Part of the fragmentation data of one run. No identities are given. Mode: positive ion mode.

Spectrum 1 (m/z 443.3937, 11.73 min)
mz_array: [283.110,299.148,301.118,311.260,325.354,351.177,355.201,379.310,397.302,407.238,423.228,424.350,425.239,426.313]
intensity_array: [14,9,34,21,13,15,11,9,12,11,11,13,100,18]

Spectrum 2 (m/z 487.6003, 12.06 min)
mz_array: [244.834,261.116,305.200,388.128,390.079,401.267,426.396,427.178,428.209,443.202,446.151,468.334,469.053,469.301]
intensity_array: [32,100,25,52,3,7,12,25,77,90,33,14,17,17]

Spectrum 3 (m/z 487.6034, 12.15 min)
mz_array: [175.021,243.147,259.242,260.148,389.163,425.373,427.195,427.381,441.094,455.084,467.358,468.307,469.353,485.326]
intensity_array: [40,44,35,40,86,46,87,51,41,37,100,79,94,90]

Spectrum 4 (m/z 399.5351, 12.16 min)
mz_array: [196.959,230.271,259.178,269.304,271.025,281.186,324.147,338.366,377.352,379.244,380.217,381.299,382.209,393.651]
intensity_array: [62,40,41,44,39,61,42,53,89,61,45,100,37,62]

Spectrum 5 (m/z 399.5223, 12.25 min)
mz_array: [135.112,147.188,212.981,255.272,272.173,296.203,309.167,312.168,313.215,314.235,315.240,327.214,379.281,380.241]
intensity_array: [18,16,27,18,27,25,30,35,68,36,19,34,100,25]

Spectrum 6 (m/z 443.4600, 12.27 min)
mz_array: [186.182,187.179,188.105,265.245,282.200,300.268,301.336,318.142,406.270,407.285,423.327,424.515,425.346,427.211]
intensity_array: [100,14,5,9,5,25,4,4,6,9,8,15,20,7]

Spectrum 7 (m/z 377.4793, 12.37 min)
mz_array: [157.078,159.126,171.108,185.085,195.046,199.046,236.104,250.134,251.239,253.232,293.224,358.151,359.316,361.239]
intensity_array: [39,45,100,32,45,17,17,17,32,33,25,22,17,16]

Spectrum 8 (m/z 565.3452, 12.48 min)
mz_array: [221.038,333.187,334.187,335.221,349.155,399.367,403.166,419.328,461.225,481.252,529.308,545.464,546.483,548.502]
intensity_array: [100,45,27,72,14,19,18,14,12,13,16,85,21,45]

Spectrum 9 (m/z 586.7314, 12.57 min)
mz_array: [268.226,293.147,294.256,310.253,312.259,313.264,330.314,532.515,533.490,534.595,550.509,551.524,568.513,569.504]
intensity_array: [9,8,20,27,14,7,25,57,21,7,91,38,100,41]

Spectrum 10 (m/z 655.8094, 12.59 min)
mz_array: [220.973,371.170,375.276,376.291,377.296,378.332,393.297,394.232,419.272,539.319,553.264,636.479,638.368,639.291]
intensity_array: [7,9,100,23,15,11,44,17,9,8,8,8,10,7]

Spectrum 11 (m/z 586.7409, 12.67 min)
mz_array: [293.202,294.280,310.206,330.287,397.276,398.277,532.474,533.533,549.573,550.492,551.558,567.498,568.490,569.505]
intensity_array: [52,20,40,20,83,30,54,20,23,69,19,42,100,29]

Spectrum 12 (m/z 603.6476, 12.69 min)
mz_array: [290.997,291.964,347.208,470.294,513.413,514.446,515.310,529.408,557.384,558.344,559.358,575.427,584.528,585.329]
intensity_array: [39,4,4,3,5,4,18,3,100,30,7,7,5,8]

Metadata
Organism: Fungi
Mass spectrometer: amaZon X
Preparation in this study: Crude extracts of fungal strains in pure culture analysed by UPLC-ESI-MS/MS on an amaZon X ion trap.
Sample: material: crude extract of pure fungal culture; setting: root endosphere isolate; method: UPLC-ESI-MS/MS, amaZon X
Title: Metabolomics-based chemotaxonomy of root endophytic fungi - UPLC-ESI-MS/MS dataset
